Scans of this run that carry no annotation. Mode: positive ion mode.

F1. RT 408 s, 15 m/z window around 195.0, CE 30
195.1741, 43; 195.1010, 24; 194.1172, 46; 193.1208, 23; 191.1430, 50; 187.0085, 41; 167.0702, 33; 139.1116, 62;
137.0957, 28; 135.1169, 26; 135.0440, 35; 133.1009, 24; 123.0805, 31; 121.1012, 40; 119.0855, 32; 111.1171, 35;
109.1014, 45; 109.0652, 26; 107.0859, 34; 100.0760, 27; 97.0650, 24; 95.0859, 54; 95.0495, 44; 93.0703, 36;
93.0371, 21; 89.0602, 44; 85.0653, 24; 83.0860, 39; 81.0705, 44; 79.0549, 23; 74.0970, 100; 71.0498, 26;
69.0706, 87; 67.0550, 27; 57.0707, 65; 55.0550, 31

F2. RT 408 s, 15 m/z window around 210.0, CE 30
209.1533, 49; 209.1164, 41; 207.1378, 29; 202.9638, 100; 201.0243, 66; 192.9621, 37; 191.9720, 22; 191.1428, 39;
187.0078, 19; 186.9684, 33; 177.9561, 38; 171.0140, 44; 163.9769, 24; 158.0270, 49; 149.0234, 100; 141.0003, 81;
133.1014, 19; 123.0806, 23; 121.1012, 26; 119.0855, 22; 116.0530, 20; 109.1013, 31; 107.0858, 32; 105.0700, 20;
95.0860, 51; 95.0496, 45; 93.0703, 23; 88.0762, 20; 83.0862, 25; 81.0705, 43; 80.9485, 33; 69.0706, 41;
67.0549, 27; 57.0706, 59; 55.0550, 22; 53.0394, 23

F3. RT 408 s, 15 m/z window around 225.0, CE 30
225.0425, 100; 224.1282, 83; 223.0620, 17; 222.1127, 18; 219.1743, 44; 219.0460, 31; 215.0401, 30; 201.0240, 17;
192.9622, 24; 185.0295, 25; 165.0544, 37; 141.0003, 46; 135.1169, 16; 123.0808, 21; 121.1012, 29; 121.0647, 19;
119.0857, 15; 109.1013, 29; 109.0653, 21; 107.0858, 21; 97.0652, 22; 95.0859, 44; 95.0496, 49; 93.0703, 53;
93.0371, 21; 90.9771, 66; 83.0861, 24; 81.0704, 37; 79.0546, 24; 71.0861, 16; 69.0706, 34; 67.0550, 21;
58.0659, 16; 57.0707, 35; 55.0550, 21; 53.0393, 26

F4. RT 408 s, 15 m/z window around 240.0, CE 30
239.0702, 42; 238.0804, 22; 237.1470, 15; 237.0790, 100; 235.1689, 19; 226.8935, 21; 223.0631, 26; 218.8679, 7;
209.1168, 7; 208.8827, 7; 179.1058, 7; 135.0805, 8; 123.1169, 19; 121.1014, 12; 109.1016, 12; 107.0858, 10;
107.0532, 8; 101.0598, 8; 97.1017, 7; 95.0860, 23; 95.0494, 7; 93.0702, 8; 93.0371, 10; 91.0583, 19;
89.0602, 10; 85.1019, 9; 83.0859, 12; 81.0704, 30; 73.0474, 8; 71.0862, 17; 69.0705, 12; 67.0550, 12;
58.0659, 44; 57.0707, 46; 55.0550, 12; 51.9407, 7

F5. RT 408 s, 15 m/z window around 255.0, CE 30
251.1259, 18; 251.0465, 12; 250.1877, 12; 249.1847, 62; 237.1116, 13; 218.8680, 22; 209.1165, 25; 149.0232, 100;
147.0648, 25; 135.1165, 12; 129.0549, 20; 123.1169, 19; 123.0805, 11; 121.1010, 17; 111.0440, 16; 109.1014, 28;
107.0858, 20; 101.0601, 17; 98.9845, 27; 97.1015, 18; 97.0651, 12; 95.0859, 45; 93.0704, 15; 93.0367, 11;
85.1013, 13; 85.0652, 11; 83.0859, 20; 83.0495, 12; 81.0704, 38; 71.0862, 44; 71.0495, 11; 69.0706, 38;
67.0550, 25; 57.0707, 73; 55.0551, 20; 51.9408, 20

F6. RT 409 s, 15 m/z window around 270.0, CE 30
270.3154, 29; 267.2680, 10; 265.1797, 11; 236.8786, 16; 220.8856, 13; 219.8699, 13; 218.8682, 46; 149.1328, 10;
137.1322, 9; 123.1167, 16; 123.0804, 11; 121.1016, 17; 111.1170, 11; 111.0805, 8; 109.1014, 41; 107.0860, 15;
106.0866, 12; 97.1015, 29; 97.0651, 9; 95.0859, 66; 93.0704, 12; 93.0369, 9; 88.0762, 27; 85.1017, 39;
85.0651, 10; 83.0860, 36; 81.0704, 44; 79.0548, 9; 71.0862, 73; 71.0498, 10; 70.0657, 12; 69.0706, 39;
67.0549, 36; 57.0706, 100; 55.0550, 27; 51.9408, 21

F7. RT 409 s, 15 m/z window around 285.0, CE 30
285.3005, 14; 284.2944, 78; 283.2589, 15; 282.2787, 29; 281.2945, 6; 265.2515, 6; 242.2473, 7; 236.8789, 6;
220.8849, 10; 219.8738, 7; 218.8684, 21; 208.8836, 6; 167.0339, 8; 150.0267, 11; 149.0233, 100; 135.1167, 7;
121.1014, 11; 109.1014, 16; 107.0859, 7; 102.9486, 8; 97.1015, 15; 97.0654, 6; 95.0859, 20; 93.0704, 7;
93.0370, 6; 89.0601, 8; 88.0762, 12; 85.1016, 8; 83.0861, 23; 81.0704, 23; 71.0862, 20; 69.0705, 25;
67.0550, 12; 57.0706, 35; 55.0550, 15; 51.9407, 9

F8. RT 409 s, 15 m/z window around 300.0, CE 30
300.0614, 28; 299.2926, 32; 299.0616, 100; 298.3109, 32; 293.1737, 20; 283.0294, 22; 282.2792, 21; 237.1119, 15;
236.8783, 18; 226.8933, 17; 220.8833, 19; 219.8711, 20; 218.8680, 58; 149.0235, 21; 135.1170, 17; 133.1011, 16;
123.1168, 20; 123.0807, 24; 121.1011, 25; 109.1015, 32; 107.0859, 22; 97.1016, 23; 97.0653, 18; 95.0860, 60;
93.0702, 22; 93.0372, 27; 91.0579, 20; 90.9770, 28; 83.0862, 37; 81.0705, 34; 71.0862, 33; 69.0705, 52;
67.0550, 29; 57.0707, 75; 55.0550, 25; 51.9407, 21

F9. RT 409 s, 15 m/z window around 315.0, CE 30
314.2767, 12; 313.2735, 62; 312.3257, 9; 310.3079, 5; 309.2037, 7; 301.2930, 6; 255.1227, 6; 237.1118, 17;
209.1171, 17; 145.1042, 5; 133.1040, 7; 119.0889, 9; 111.1172, 8; 109.1013, 11; 105.0734, 25; 97.1016, 15;
95.0859, 14; 95.0341, 5; 95.0164, 9; 93.0371, 100; 91.0579, 81; 85.1017, 16; 83.0861, 18; 81.0704, 15;
79.0215, 25; 77.0423, 69; 75.0267, 26; 73.0475, 14; 71.0862, 24; 69.0705, 18; 67.0550, 12; 61.0112, 16;
59.0319, 16; 57.0707, 40; 57.0342, 7; 55.0550, 9

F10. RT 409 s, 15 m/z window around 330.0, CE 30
327.2955, 4; 326.2947, 20; 325.2919, 71; 315.2720, 4; 297.2597, 4; 129.0732, 2; 119.0527, 4; 115.0573, 6;
109.1016, 2; 98.9844, 3; 95.0861, 3; 95.0340, 3; 94.0358, 4; 93.0371, 100; 83.0862, 2; 81.0705, 3;
77.0423, 3; 76.0262, 2; 75.0267, 48; 71.0862, 3; 69.0706, 5; 67.0550, 3; 57.0707, 4

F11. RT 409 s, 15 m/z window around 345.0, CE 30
344.3423, 4; 343.3392, 12; 342.3084, 4; 341.3052, 17; 331.3250, 5; 330.3258, 27; 329.3231, 100; 161.1353, 3;
147.1198, 4; 145.1044, 6; 133.1043, 5; 119.0890, 10; 111.1171, 7; 105.0733, 22; 97.1016, 11; 95.0859, 5;
95.0164, 3; 94.0359, 3; 93.0371, 73; 91.0578, 59; 85.1017, 6; 83.0861, 10; 81.0703, 3; 79.0215, 13;
77.0423, 54; 77.0059, 4; 75.0267, 37; 73.0474, 19; 71.0862, 10; 69.0706, 9; 67.0549, 4; 62.9904, 4;
61.0112, 22; 59.0320, 22; 57.0707, 12; 55.0550, 3

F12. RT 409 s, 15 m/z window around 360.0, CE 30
359.3723, 5; 358.3654, 15; 354.2696, 22; 353.3231, 9; 353.2657, 78; 345.3175, 17; 342.3090, 14; 341.3049, 56;
323.2767, 15; 285.2770, 5; 268.2711, 7; 267.2681, 25; 266.9822, 7; 226.9509, 7; 137.1330, 5; 123.1165, 14;
121.1015, 5; 111.1170, 11; 109.1015, 26; 109.0318, 9; 107.0526, 23; 97.1016, 16; 95.0860, 39; 93.0371, 100;
91.0580, 13; 90.9772, 7; 85.1018, 23; 83.0860, 19; 81.0705, 33; 75.0449, 5; 75.0267, 25; 71.0862, 44;
69.0705, 21; 67.0550, 21; 57.0707, 61; 55.0550, 10

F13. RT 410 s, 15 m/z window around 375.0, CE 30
371.2973, 12; 370.3182, 8; 369.3175, 43; 368.3352, 11; 357.3539, 7; 355.0688, 20; 344.3411, 7; 343.3385, 23;
329.3232, 27; 285.0081, 8; 195.1217, 9; 147.0647, 26; 129.0543, 27; 123.1176, 7; 111.1171, 7; 111.0441, 14;
109.1013, 14; 101.0599, 23; 97.1012, 11; 95.0860, 25; 95.0160, 20; 93.0371, 100; 91.0579, 63; 83.0859, 13;
81.0702, 22; 80.9483, 8; 79.0214, 8; 77.0421, 11; 75.0268, 41; 73.0473, 22; 71.0862, 22; 69.0704, 20;
67.0549, 12; 61.0111, 8; 57.0707, 29; 55.0549, 9

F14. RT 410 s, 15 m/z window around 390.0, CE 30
385.3344, 3; 377.3522, 2; 279.1587, 3; 197.2011, 3; 169.0347, 4; 167.0548, 5; 167.0338, 16; 150.0265, 9;
149.0232, 100; 113.1327, 3; 109.1015, 2; 107.0526, 6; 95.0857, 4; 93.0372, 5; 89.0600, 2; 83.0860, 3;
81.0703, 4; 75.0269, 2; 71.0862, 20; 69.0705, 4; 67.0548, 2; 57.0706, 13; 55.0550, 2

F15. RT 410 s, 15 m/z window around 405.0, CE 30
400.3489, 33; 399.3486, 96; 399.3051, 38; 347.1765, 32; 291.1139, 20; 235.0526, 31; 183.0501, 48; 169.0348, 78;
167.0551, 70; 149.0230, 25; 147.0658, 21; 129.0179, 20; 123.1170, 27; 117.0730, 21; 111.1171, 22; 109.1014, 53;
109.0317, 19; 107.0857, 24; 107.0526, 100; 101.0599, 21; 97.1016, 30; 95.0860, 58; 93.0371, 98; 91.0579, 21;
89.0602, 29; 85.1017, 20; 83.0860, 46; 81.0703, 53; 80.9485, 55; 77.0423, 24; 75.0266, 32; 71.0863, 44;
69.0706, 54; 67.0549, 29; 57.0707, 78; 55.0550, 28

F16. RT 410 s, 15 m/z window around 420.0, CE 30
417.3247, 10; 414.2700, 37; 413.3469, 13; 413.2663, 100; 369.3187, 9; 239.1491, 14; 237.0791, 19; 185.0292, 21;
171.0144, 21; 169.0345, 9; 167.0552, 14; 150.0267, 10; 149.0233, 71; 133.0855, 8; 127.1482, 13; 123.1172, 9;
120.0891, 10; 119.0857, 68; 109.1014, 20; 107.0857, 9; 107.0528, 19; 97.1015, 12; 95.0859, 22; 93.0371, 60;
90.9770, 8; 89.0602, 16; 85.1016, 37; 83.0860, 16; 81.0705, 15; 80.9485, 18; 75.0267, 17; 71.0862, 79;
69.0706, 18; 67.0549, 9; 57.0706, 50; 55.0549, 11

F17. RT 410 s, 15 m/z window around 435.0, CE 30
431.3356, 20; 429.3217, 32; 429.2632, 22; 410.3810, 48; 313.2738, 25; 239.1490, 78; 237.0792, 21; 226.9513, 30;
199.0455, 20; 185.0297, 42; 183.0495, 21; 171.0136, 28; 169.0345, 29; 167.0554, 43; 164.9846, 24; 158.9642, 33;
149.0448, 20; 133.0859, 39; 123.1168, 27; 119.0859, 22; 109.1016, 46; 107.0525, 31; 97.1014, 26; 95.0859, 62;
93.0371, 64; 90.9771, 100; 89.0602, 74; 85.1016, 21; 83.0860, 26; 82.9454, 20; 81.0704, 34; 80.9484, 65;
71.0862, 44; 69.0706, 38; 57.0708, 43; 55.0550, 23

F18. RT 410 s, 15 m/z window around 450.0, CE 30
447.3815, 17; 445.1595, 37; 443.3365, 54; 437.3131, 33; 429.1398, 17; 429.0866, 23; 428.1325, 51; 359.0288, 19;
239.1485, 47; 187.0753, 17; 185.0299, 32; 182.9505, 35; 171.0137, 36; 149.0235, 64; 133.0861, 39; 123.1168, 29;
123.0802, 18; 121.1011, 19; 109.1014, 40; 107.0524, 21; 97.1015, 24; 95.0861, 55; 93.0370, 100; 91.0577, 33;
90.9771, 20; 89.0602, 74; 83.0863, 41; 81.0703, 44; 80.9483, 43; 75.0268, 18; 71.0862, 31; 69.0705, 55;
67.0548, 33; 59.0610, 18; 57.0707, 75; 55.0549, 28

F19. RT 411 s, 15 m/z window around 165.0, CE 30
165.0906, 22; 163.1115, 96; 163.0388, 93; 161.0958, 24; 161.0596, 71; 158.1539, 50; 153.0910, 27; 150.9688, 30;
149.0232, 100; 137.0594, 28; 132.9585, 83; 123.0805, 56; 122.9740, 64; 121.1011, 20; 119.9509, 36; 117.0700, 22;
114.9483, 22; 109.1014, 21; 109.0650, 84; 108.9586, 22; 107.0858, 35; 105.0701, 28; 104.9636, 65; 96.9379, 23;
95.0860, 24; 95.0485, 32; 93.0703, 23; 91.0545, 21; 90.9481, 51; 89.0704, 53; 83.0850, 20; 81.0694, 41;
79.0537, 24; 72.9367, 34; 72.0440, 37; 51.9398, 27

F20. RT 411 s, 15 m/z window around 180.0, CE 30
180.1012, 33; 179.1063, 37; 178.1075, 27; 177.9560, 40; 173.0783, 39; 163.9769, 53; 163.0386, 26; 159.0130, 100;
150.9509, 38; 149.0234, 76; 137.0961, 31; 134.9561, 26; 132.9586, 81; 132.1020, 37; 130.9816, 24; 123.0806, 59;
121.1014, 36; 119.9510, 51; 119.0857, 28; 116.9663, 32; 109.1015, 24; 109.0650, 27; 107.0857, 34; 105.0337, 53;
102.9484, 39; 95.0860, 53; 93.0703, 26; 88.0220, 30; 81.0704, 41; 73.0290, 33; 69.0705, 28; 67.9355, 34;
61.0114, 26; 58.0659, 28; 55.0549, 27; 51.9408, 52

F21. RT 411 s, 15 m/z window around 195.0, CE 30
195.1743, 29; 194.1170, 48; 193.1216, 21; 191.1426, 49; 191.0859, 23; 187.0085, 36; 167.0702, 35; 156.9983, 21;
139.1115, 58; 137.0962, 31; 135.1169, 28; 135.0442, 33; 132.9587, 22; 123.0806, 35; 121.1012, 33; 119.0859, 27;
111.1170, 42; 109.1013, 44; 109.0651, 22; 107.0859, 43; 105.0702, 25; 100.0760, 30; 97.0650, 22; 95.0858, 54;
95.0496, 36; 93.0703, 34; 93.0373, 21; 89.0602, 45; 83.0860, 35; 81.0704, 39; 79.0547, 26; 74.0970, 100;
69.0705, 70; 67.0549, 24; 57.0706, 60; 55.0551, 35

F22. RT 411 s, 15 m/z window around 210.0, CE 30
209.1526, 49; 209.1163, 25; 202.9636, 93; 201.0243, 66; 192.9621, 34; 191.1430, 30; 187.0081, 22; 186.9687, 30;
177.9563, 24; 171.0136, 43; 160.9168, 29; 158.0270, 58; 149.0232, 100; 141.0004, 90; 135.1169, 24; 133.1012, 24;
123.0811, 28; 121.1012, 34; 109.1015, 29; 107.0859, 32; 105.0702, 19; 97.0648, 20; 95.0858, 48; 95.0496, 58;
93.0704, 34; 91.0546, 19; 88.0762, 20; 83.0860, 24; 83.0496, 19; 81.0703, 38; 80.9484, 43; 69.0705, 39;
67.0548, 24; 57.0706, 65; 55.0550, 27; 53.0394, 27

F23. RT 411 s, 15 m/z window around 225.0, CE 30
225.0424, 71; 224.1278, 60; 222.1126, 12; 219.1742, 22; 219.0461, 27; 215.0394, 26; 192.9623, 14; 185.0291, 20;
165.0544, 23; 141.0001, 29; 135.1167, 11; 123.0807, 18; 121.1012, 21; 121.0648, 19; 119.0855, 11; 109.1012, 22;
107.0858, 18; 105.0701, 11; 105.0449, 13; 97.0651, 12; 95.0858, 31; 95.0495, 49; 93.0703, 44; 93.0370, 14;
91.0547, 11; 90.9771, 100; 83.0860, 21; 81.0704, 28; 79.0548, 21; 71.0498, 11; 69.0705, 24; 67.0549, 19;
58.0659, 13; 57.0706, 34; 55.0550, 15; 53.0393, 22

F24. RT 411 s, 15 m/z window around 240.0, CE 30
240.0731, 8; 239.0701, 40; 238.0804, 22; 237.1469, 13; 237.0789, 100; 235.1688, 22; 226.8934, 21; 224.0642, 6;
223.0633, 25; 218.8678, 9; 209.1169, 7; 208.8831, 7; 179.1062, 6; 135.0802, 7; 123.1169, 17; 123.0804, 8;
121.1012, 9; 109.1013, 13; 107.0859, 9; 97.1015, 9; 97.0650, 7; 95.0859, 21; 93.0702, 8; 93.0369, 8;
91.0582, 14; 89.0602, 11; 85.1017, 8; 85.0652, 6; 83.0861, 14; 81.0704, 23; 71.0862, 17; 69.0705, 15;
67.0549, 12; 58.0659, 41; 57.0706, 36; 55.0550, 10

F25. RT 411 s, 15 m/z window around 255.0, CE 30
253.1416, 19; 251.1270, 23; 250.1882, 17; 249.1846, 75; 237.1122, 16; 220.8828, 19; 218.8678, 28; 209.1170, 19;
149.0232, 77; 147.0651, 21; 135.1166, 22; 129.0544, 19; 123.0803, 18; 121.1012, 31; 119.0857, 19; 111.0441, 20;
109.1014, 45; 107.0857, 17; 101.0599, 17; 98.9846, 36; 97.1016, 27; 97.0651, 20; 95.0859, 61; 93.0703, 18;
93.0368, 20; 88.0762, 20; 85.1015, 17; 83.0860, 38; 81.0704, 52; 80.9483, 17; 71.0862, 51; 69.0705, 46;
67.0549, 38; 57.0707, 100; 55.0550, 37; 51.9407, 38

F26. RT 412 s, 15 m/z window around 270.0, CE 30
270.3152, 45; 265.2522, 9; 265.1797, 12; 256.2635, 9; 236.8790, 15; 220.8849, 17; 219.8716, 14; 218.8683, 49;
137.1319, 8; 135.1168, 12; 123.1169, 20; 123.0804, 10; 121.1014, 12; 111.1169, 11; 109.1014, 37; 107.0857, 12;
106.0866, 12; 97.1016, 21; 97.0651, 11; 95.0859, 60; 93.0704, 12; 93.0369, 9; 88.0762, 23; 85.1017, 37;
85.0651, 9; 83.0861, 32; 81.0704, 45; 71.0862, 65; 71.0497, 8; 70.0658, 13; 69.0705, 32; 67.9354, 9;
67.0549, 24; 57.0706, 100; 55.0550, 23; 51.9408, 17

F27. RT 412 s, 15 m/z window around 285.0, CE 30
285.3009, 16; 284.2945, 100; 283.2594, 27; 282.2783, 42; 247.2421, 10; 242.2470, 11; 236.8781, 13; 220.8849, 17;
219.8677, 10; 218.8684, 33; 208.8835, 13; 150.0264, 10; 149.0233, 92; 135.1164, 11; 123.1170, 11; 121.1012, 15;
111.1169, 13; 109.1014, 18; 107.0858, 15; 102.9485, 13; 97.1016, 19; 97.0652, 13; 95.0859, 36; 93.0702, 14;
89.0603, 13; 88.0763, 18; 85.1016, 13; 83.0861, 33; 81.0704, 31; 71.0862, 27; 71.0497, 10; 69.0706, 37;
67.0549, 23; 57.0707, 53; 55.0550, 18; 51.9407, 14

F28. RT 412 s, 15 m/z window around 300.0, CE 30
300.0623, 24; 299.2963, 22; 299.0616, 100; 298.3093, 45; 293.1737, 18; 283.0305, 16; 282.2781, 29; 279.2311, 19;
237.1126, 16; 236.8788, 24; 220.8838, 19; 219.1750, 20; 218.8679, 58; 149.0236, 23; 135.1166, 17; 123.1169, 25;
123.0804, 23; 121.1013, 22; 109.1014, 40; 107.0858, 22; 97.1014, 24; 97.0651, 26; 95.0861, 53; 93.0702, 21;
93.0370, 25; 91.0578, 18; 90.9773, 34; 85.1017, 20; 83.0861, 36; 81.0704, 51; 80.9485, 17; 71.0861, 30;
69.0706, 46; 67.0548, 28; 57.0706, 82; 55.0550, 23

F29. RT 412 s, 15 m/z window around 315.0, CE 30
314.2774, 9; 313.2736, 43; 312.3260, 4; 309.2024, 5; 301.2924, 7; 255.1228, 5; 237.1118, 11; 209.1172, 12;
145.1043, 4; 133.1042, 5; 123.1171, 4; 119.0889, 11; 111.1171, 7; 109.1015, 8; 105.0734, 28; 97.1016, 15;
95.0859, 12; 95.0164, 9; 94.0358, 5; 93.0371, 100; 91.0579, 82; 85.1017, 10; 83.0861, 14; 81.0704, 10;
79.0216, 23; 77.0423, 69; 75.0267, 27; 73.0475, 13; 71.0862, 19; 69.0706, 15; 67.0549, 7; 61.0112, 16;
59.0319, 14; 57.0707, 33; 57.0343, 5; 55.0550, 8

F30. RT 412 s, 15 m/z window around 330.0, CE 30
330.3322, 2; 328.3381, 3; 327.2937, 4; 326.2949, 22; 325.2918, 73; 315.2706, 5; 313.2727, 3; 297.2607, 5;
129.0728, 3; 119.0523, 3; 115.0576, 8; 109.1014, 3; 98.9843, 2; 97.1014, 2; 95.0858, 5; 95.0338, 4;
94.0364, 5; 93.0371, 100; 91.7558, 2; 91.0577, 2; 83.0859, 4; 81.0704, 4; 77.0423, 4; 76.0263, 3;
75.0267, 47; 71.0861, 3; 69.0704, 4; 67.0548, 3; 62.9903, 2; 59.0319, 3; 57.0706, 5; 55.0550, 2

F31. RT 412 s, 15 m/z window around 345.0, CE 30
344.3439, 4; 343.3385, 14; 341.3048, 13; 331.3237, 6; 330.3259, 27; 329.3231, 100; 203.1825, 3; 175.1513, 3;
161.1355, 3; 147.1195, 4; 145.1042, 9; 133.1041, 7; 125.1326, 3; 119.0887, 11; 111.1172, 7; 105.0733, 25;
97.1015, 12; 95.0165, 3; 94.0364, 3; 93.0371, 79; 91.0578, 65; 85.1018, 6; 83.0860, 8; 81.0702, 4;
79.0216, 14; 78.0416, 3; 77.0423, 55; 75.0267, 39; 73.0474, 21; 71.0863, 9; 69.0705, 7; 67.0548, 4;
62.9902, 3; 61.0112, 24; 59.0320, 21; 57.0707, 12

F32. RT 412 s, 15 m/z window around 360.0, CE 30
358.3675, 17; 354.3314, 6; 354.2693, 19; 353.2650, 66; 346.3209, 8; 345.3184, 28; 342.3077, 13; 341.3045, 45;
323.2765, 10; 268.2722, 6; 267.2681, 20; 266.9820, 7; 226.9510, 14; 158.9640, 7; 123.1169, 10; 111.1171, 6;
109.1013, 23; 109.0317, 6; 107.0527, 19; 97.1016, 20; 95.0859, 39; 95.0165, 6; 93.0370, 100; 91.0579, 9;
90.9771, 9; 88.0761, 7; 85.1017, 25; 83.0862, 17; 81.0704, 26; 75.0266, 19; 71.0862, 41; 69.0705, 17;
67.0549, 19; 57.0706, 53; 57.0343, 6; 55.0550, 9

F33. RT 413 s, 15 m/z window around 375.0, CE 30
370.3209, 13; 369.3181, 31; 368.3338, 14; 357.3561, 21; 356.0709, 8; 355.0678, 21; 343.3393, 21; 330.3251, 9;
329.3226, 22; 285.0098, 10; 195.1227, 10; 147.0649, 19; 129.0544, 15; 111.0444, 9; 109.1012, 16; 97.1012, 14;
95.0858, 22; 95.0160, 19; 93.0370, 100; 91.0579, 73; 89.0598, 8; 85.1015, 10; 83.0859, 14; 81.0702, 17;
80.9483, 10; 79.0213, 10; 77.0424, 26; 75.0267, 35; 73.0474, 16; 71.0860, 19; 69.0704, 20; 67.0547, 14;
61.0110, 12; 59.0321, 7; 57.0706, 19; 55.0548, 11

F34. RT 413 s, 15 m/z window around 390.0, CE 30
389.3282, 2; 385.3342, 6; 383.3389, 5; 377.3552, 3; 279.1592, 2; 197.2005, 5; 195.1220, 3; 169.0344, 5;
167.0552, 10; 167.0338, 17; 150.0266, 9; 149.0233, 100; 123.1171, 3; 113.1326, 3; 109.1014, 4; 107.0526, 9;
97.1016, 2; 95.0860, 5; 93.0371, 9; 89.0602, 3; 83.0861, 4; 81.0704, 5; 80.9483, 3; 75.0267, 4;
71.0862, 19; 69.0705, 6; 67.0548, 3; 57.0707, 17; 55.0549, 3

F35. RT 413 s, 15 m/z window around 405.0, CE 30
401.3427, 39; 400.3482, 33; 399.3527, 72; 399.3074, 28; 347.1765, 18; 195.1231, 18; 183.0503, 71; 171.0140, 26;
169.0343, 58; 167.0554, 83; 165.0396, 14; 123.1168, 29; 121.1011, 16; 117.0730, 21; 111.1171, 22; 109.1016, 38;
107.0859, 15; 107.0526, 100; 99.0444, 13; 97.1015, 29; 95.0860, 62; 93.0370, 79; 91.0581, 13; 89.0600, 26;
85.1017, 14; 83.0861, 38; 81.0704, 47; 80.9483, 50; 75.0266, 25; 71.0861, 38; 69.0704, 54; 67.0549, 38;
64.9781, 14; 57.0706, 61; 55.0550, 25; 51.9409, 13

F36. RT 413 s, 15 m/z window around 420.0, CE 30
414.2696, 28; 413.3528, 19; 413.2664, 71; 369.3175, 12; 301.1427, 10; 239.1487, 13; 238.0806, 9; 237.0787, 29;
185.0295, 22; 171.0141, 24; 170.1542, 10; 169.0341, 12; 167.0554, 14; 151.0243, 11; 149.0232, 80; 135.1165, 9;
133.0862, 12; 127.1480, 19; 123.1170, 12; 120.0893, 13; 119.0857, 82; 109.1013, 19; 107.0526, 29; 97.1016, 16;
95.0859, 26; 93.0370, 77; 89.0602, 23; 85.1017, 53; 83.0861, 16; 81.0705, 25; 80.9484, 23; 75.0268, 31;
71.0862, 100; 69.0706, 23; 57.0706, 61; 55.0549, 11

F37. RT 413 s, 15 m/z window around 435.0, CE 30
435.3364, 27; 429.3189, 27; 419.3362, 45; 410.3808, 41; 313.2740, 22; 239.1483, 65; 237.0796, 21; 226.9513, 25;
199.0453, 21; 185.0297, 31; 183.0504, 23; 171.0136, 22; 169.0344, 37; 167.0555, 38; 149.0235, 18; 133.0861, 32;
123.1170, 28; 109.1015, 35; 107.0524, 31; 98.9846, 21; 97.1014, 30; 95.0860, 57; 93.0702, 19; 93.0371, 46;
90.9771, 100; 89.0602, 75; 85.1017, 26; 83.0860, 36; 81.0704, 43; 80.9484, 53; 71.0862, 30; 69.0705, 49;
67.0549, 34; 64.9781, 21; 57.0706, 56; 55.0550, 21

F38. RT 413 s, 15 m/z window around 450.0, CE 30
449.2121, 23; 445.1591, 44; 443.3378, 58; 437.3109, 37; 428.1351, 79; 423.3290, 36; 369.3168, 19; 239.1485, 55;
185.0297, 46; 182.9507, 36; 171.0140, 31; 167.0335, 21; 149.0235, 75; 133.0858, 29; 123.1172, 26; 121.1012, 25;
111.1170, 19; 109.1015, 58; 107.0857, 19; 107.0524, 21; 97.1016, 29; 95.0861, 59; 93.0703, 21; 93.0371, 100;
91.0579, 33; 89.0602, 78; 85.1017, 26; 83.0861, 32; 81.0705, 54; 80.9483, 49; 71.0862, 43; 69.0706, 49;
67.0550, 18; 64.9781, 19; 57.0707, 74; 55.0550, 22

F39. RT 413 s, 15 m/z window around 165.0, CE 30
165.0908, 21; 163.1116, 100; 163.0388, 92; 161.0959, 23; 161.0596, 78; 158.1540, 46; 153.0910, 35; 150.9688, 32;
149.0233, 69; 137.0596, 31; 132.9586, 79; 123.0806, 55; 122.9740, 61; 121.1013, 19; 119.9509, 34; 117.0701, 23;
114.9484, 27; 109.1014, 24; 109.0651, 84; 108.9586, 21; 107.0858, 39; 105.0701, 27; 104.9636, 71; 96.9380, 19;
95.0858, 24; 95.0485, 32; 93.0692, 28; 93.0360, 24; 90.9471, 55; 89.0704, 54; 83.0850, 27; 81.0693, 41;
72.9366, 31; 72.0439, 40; 67.9344, 20; 51.9397, 25

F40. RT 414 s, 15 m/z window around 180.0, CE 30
180.1007, 28; 179.1060, 28; 178.1074, 33; 177.9562, 42; 173.0784, 36; 163.9769, 46; 163.0389, 23; 159.0130, 100;
150.9509, 39; 149.0232, 70; 137.0961, 31; 132.9587, 68; 132.1018, 32; 130.9817, 26; 123.1170, 22; 123.0804, 61;
121.1013, 39; 119.9510, 43; 116.9665, 31; 109.1013, 26; 109.0649, 22; 107.0858, 34; 105.0337, 42; 102.9484, 34;
95.0859, 50; 93.0702, 29; 88.0221, 28; 83.0860, 24; 81.0704, 38; 73.0291, 25; 69.0705, 25; 67.9355, 25;
67.0548, 22; 58.0659, 22; 57.0707, 23; 51.9407, 45

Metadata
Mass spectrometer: Thermo Q Exactive Orbitrap
Study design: Affinity purification of His-tagged E. coli essential enzymes and transcription factors overexpressed in E. coli, followed by LC-MS of co-purified endogenous small molecule ligands. Each bait protein was pulled down from cells grown in terrific broth, with standard mixes run for compound identification.
Material: small molecule standard mixes
Run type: standard
Method: positive ion mode, C18 reversed phase
This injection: chromatography: Reversed phase; Thermo Hypersil GOLD aQ C18 (100 x 2.1mm,1.9um); sample source: standards (STD)
Project: The native small molecule interaction landscape of transcription factors and essential enzymes in E. coli
Repository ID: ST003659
